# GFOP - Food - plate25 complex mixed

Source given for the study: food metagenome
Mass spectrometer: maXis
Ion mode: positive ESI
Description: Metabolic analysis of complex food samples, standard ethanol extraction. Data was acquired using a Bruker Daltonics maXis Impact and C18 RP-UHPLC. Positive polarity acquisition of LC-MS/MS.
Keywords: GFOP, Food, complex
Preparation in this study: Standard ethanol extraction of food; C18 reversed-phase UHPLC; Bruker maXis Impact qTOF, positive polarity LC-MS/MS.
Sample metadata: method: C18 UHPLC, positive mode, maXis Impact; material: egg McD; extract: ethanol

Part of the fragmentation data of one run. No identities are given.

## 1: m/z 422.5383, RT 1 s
[377.017, 21]
[318.486, 31]
[308.489, 29]
[288.477, 34]
[149.012, 100]
[131.000, 35]

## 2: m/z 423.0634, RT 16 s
[366.110, 11]
[365.105, 100]
[245.077, 3]
[244.077, 30]
[203.051, 3]
[113.033, 9]

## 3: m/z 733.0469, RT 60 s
[644.009, 84]
[623.013, 11]
[622.028, 100]
[602.016, 13]
[377.018, 39]
[149.011, 25]
[131.000, 27]
[115.033, 11]

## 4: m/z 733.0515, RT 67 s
[645.004, 11]
[644.010, 100]
[623.038, 31]
[622.029, 85]
[602.023, 15]
[540.003, 11]
[377.015, 51]
[167.021, 11]
[149.011, 19]
[130.998, 21]
[115.037, 12]

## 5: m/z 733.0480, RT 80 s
[645.016, 11]
[644.008, 57]
[623.037, 13]
[622.030, 100]
[602.024, 12]
[386.022, 15]
[377.020, 22]
[167.020, 9]
[149.012, 26]
[131.001, 36]
[115.036, 15]

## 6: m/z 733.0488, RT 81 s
[644.015, 53]
[623.029, 8]
[622.028, 100]
[602.017, 10]
[377.016, 30]
[167.019, 7]
[149.011, 29]
[130.998, 18]
[115.035, 15]

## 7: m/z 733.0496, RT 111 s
[645.008, 11]
[644.010, 80]
[623.025, 15]
[622.027, 100]
[602.029, 17]
[377.017, 42]
[149.011, 48]
[131.002, 24]

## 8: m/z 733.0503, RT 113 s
[644.011, 75]
[623.032, 23]
[622.031, 100]
[602.023, 14]
[386.021, 9]
[377.019, 45]
[167.020, 9]
[149.013, 17]
[131.001, 47]
[115.038, 8]

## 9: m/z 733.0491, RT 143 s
[644.011, 94]
[623.036, 10]
[622.028, 100]
[602.032, 13]
[397.028, 9]
[377.018, 47]
[223.047, 9]
[149.009, 30]
[131.000, 23]
[115.036, 10]

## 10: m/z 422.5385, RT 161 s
[167.019, 22]
[149.011, 68]
[131.001, 100]

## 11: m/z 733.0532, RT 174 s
[645.020, 8]
[644.010, 49]
[623.030, 17]
[622.027, 100]
[602.019, 17]
[386.024, 14]
[377.018, 55]
[167.019, 9]
[149.011, 25]
[131.001, 19]

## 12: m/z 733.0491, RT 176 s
[644.008, 56]
[641.006, 10]
[623.022, 32]
[622.028, 100]
[602.029, 15]
[377.019, 37]
[149.009, 31]

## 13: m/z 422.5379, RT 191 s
[308.490, 26]
[297.489, 39]
[167.021, 36]
[149.011, 83]
[130.999, 100]

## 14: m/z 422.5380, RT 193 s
[167.020, 16]
[149.009, 76]
[132.003, 15]
[131.000, 100]
[98.975, 20]

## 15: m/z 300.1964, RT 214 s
[281.065, 11]
[263.058, 5]
[216.121, 6]
[206.039, 7]
[205.037, 97]
[202.108, 5]
[188.034, 9]
[187.026, 100]
[170.019, 5]
[169.015, 64]
[151.007, 22]
[145.047, 3]
[123.113, 3]
[123.010, 7]
[113.059, 13]
[105.001, 8]
[102.090, 4]
[95.048, 11]

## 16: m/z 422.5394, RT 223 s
[415.972, 18]
[167.019, 32]
[149.011, 59]
[131.001, 100]

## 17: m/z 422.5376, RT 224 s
[393.970, 17]
[167.020, 26]
[149.011, 87]
[131.000, 100]

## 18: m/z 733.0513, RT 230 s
[644.008, 62]
[623.029, 16]
[622.027, 100]
[602.021, 17]
[377.014, 52]
[149.011, 37]
[131.003, 29]
[115.035, 10]

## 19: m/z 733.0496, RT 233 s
[645.012, 9]
[644.012, 33]
[623.028, 13]
[622.029, 100]
[602.018, 12]
[386.022, 10]
[377.012, 25]
[167.022, 18]
[149.013, 22]
[131.000, 25]

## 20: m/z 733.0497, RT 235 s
[645.012, 10]
[644.013, 39]
[623.039, 15]
[622.028, 100]
[602.024, 9]
[377.018, 22]
[149.011, 32]
[130.999, 29]

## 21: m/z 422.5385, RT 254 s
[331.939, 15]
[269.928, 15]
[167.023, 14]
[149.011, 79]
[130.999, 100]
[112.991, 14]

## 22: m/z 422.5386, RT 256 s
[415.971, 14]
[413.978, 11]
[297.990, 11]
[167.023, 15]
[149.009, 50]
[131.001, 100]
[112.990, 17]
[98.975, 21]

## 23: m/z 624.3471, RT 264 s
[622.030, 100]
[558.017, 4]
[540.006, 11]
[477.989, 4]

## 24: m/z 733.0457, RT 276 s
[644.009, 51]
[641.008, 10]
[622.031, 100]
[602.020, 10]
[377.018, 50]
[167.023, 16]
[149.012, 27]
[131.000, 15]

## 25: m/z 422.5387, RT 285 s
[415.971, 11]
[393.972, 18]
[331.961, 11]
[167.023, 43]
[149.012, 60]
[131.000, 100]

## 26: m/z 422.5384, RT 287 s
[318.494, 14]
[317.495, 14]
[308.489, 17]
[299.483, 15]
[297.487, 25]
[288.479, 21]
[167.021, 45]
[149.012, 53]
[131.000, 100]

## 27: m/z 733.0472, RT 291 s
[644.006, 61]
[641.005, 15]
[623.030, 16]
[622.029, 100]
[602.019, 15]
[377.014, 32]
[376.753, 10]
[167.018, 10]
[149.013, 30]
[131.001, 23]
[115.035, 10]

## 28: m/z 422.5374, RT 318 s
[393.969, 14]
[167.019, 19]
[149.010, 81]
[131.000, 100]
[98.976, 12]

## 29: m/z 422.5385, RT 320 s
[376.513, 14]
[318.494, 15]
[317.493, 14]
[307.490, 12]
[297.490, 21]
[276.485, 13]
[167.020, 23]
[149.012, 100]
[130.999, 78]

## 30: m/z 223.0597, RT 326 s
[210.009, 22]
[209.010, 100]
[207.032, 62]
[192.997, 10]
[191.000, 40]
[151.021, 18]
[131.003, 21]

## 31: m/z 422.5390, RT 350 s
[167.022, 21]
[151.005, 17]
[149.010, 100]
[131.000, 82]
[116.985, 18]

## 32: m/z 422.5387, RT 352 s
[167.019, 25]
[149.011, 78]
[131.001, 100]
[98.975, 28]

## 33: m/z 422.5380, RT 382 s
[393.966, 19]
[167.023, 38]
[149.011, 56]
[131.000, 100]

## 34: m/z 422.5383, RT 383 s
[393.962, 22]
[331.953, 15]
[167.020, 28]
[149.010, 80]
[130.999, 100]

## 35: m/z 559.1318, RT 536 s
[559.131, 100]
[373.096, 2]
[358.067, 4]
[357.069, 9]
[356.069, 6]
[355.068, 4]
[301.059, 10]
[299.062, 3]
[287.003, 6]
[268.992, 3]
[227.042, 4]
[226.058, 2]
[225.049, 8]
[224.060, 5]
[223.063, 5]

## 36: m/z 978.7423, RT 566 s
[809.656, 4]
[600.508, 4]
[599.505, 16]
[577.511, 8]
[576.508, 25]
[575.504, 54]
[308.296, 4]
[307.281, 24]
[306.277, 100]
[283.283, 3]
[282.277, 20]
[184.072, 6]

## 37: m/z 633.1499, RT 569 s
[633.149, 100]
[431.088, 2]
[374.105, 2]
[373.097, 4]
[361.026, 2]
[358.073, 4]
[357.068, 11]
[356.071, 6]
[355.067, 2]
[301.055, 5]
[300.060, 3]
[299.067, 4]
[287.006, 5]
[286.007, 2]
[285.005, 3]
[283.043, 2]
[225.053, 5]
[224.062, 5]
[223.061, 8]
[149.044, 2]

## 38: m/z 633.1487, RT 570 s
[633.149, 100]
[374.099, 1]
[373.084, 2]
[372.100, 1]
[371.099, 2]
[361.021, 3]
[360.027, 2]
[359.068, 2]
[358.071, 5]
[357.069, 12]
[356.068, 6]
[355.071, 8]
[302.059, 2]
[301.062, 6]
[300.060, 3]
[299.060, 7]
[298.074, 1]
[288.002, 1]
[287.005, 5]
[286.012, 3]
[285.010, 7]
[283.048, 2]
[281.052, 1]
[266.993, 2]
[227.042, 2]
[226.037, 2]
[225.060, 4]
[224.063, 6]
[223.063, 7]
[149.045, 1]

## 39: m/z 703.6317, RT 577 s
[703.634, 100]
[666.609, 2]
[665.592, 3]
[604.539, 4]
[603.528, 7]
[602.518, 2]
[402.352, 3]
[401.353, 8]
[385.328, 5]
[384.322, 10]
[184.071, 5]

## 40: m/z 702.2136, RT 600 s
[605.549, 4]
[603.531, 6]
[601.519, 5]
[445.119, 8]
[431.082, 5]
[430.092, 11]
[429.089, 25]
[373.091, 5]
[372.100, 10]
[371.099, 26]
[361.024, 11]
[360.029, 11]
[359.026, 47]
[358.069, 6]
[357.066, 22]
[356.071, 34]
[355.069, 100]
[341.019, 10]
[301.057, 5]
[300.063, 16]
[299.062, 52]
[297.082, 11]
[287.006, 4]
[286.009, 6]
[285.008, 34]
[283.046, 5]
[282.048, 4]
[281.050, 11]
[239.093, 5]
[226.043, 5]
[225.042, 19]
[224.062, 6]
[223.062, 55]
[207.030, 5]
[167.055, 11]
[149.042, 8]
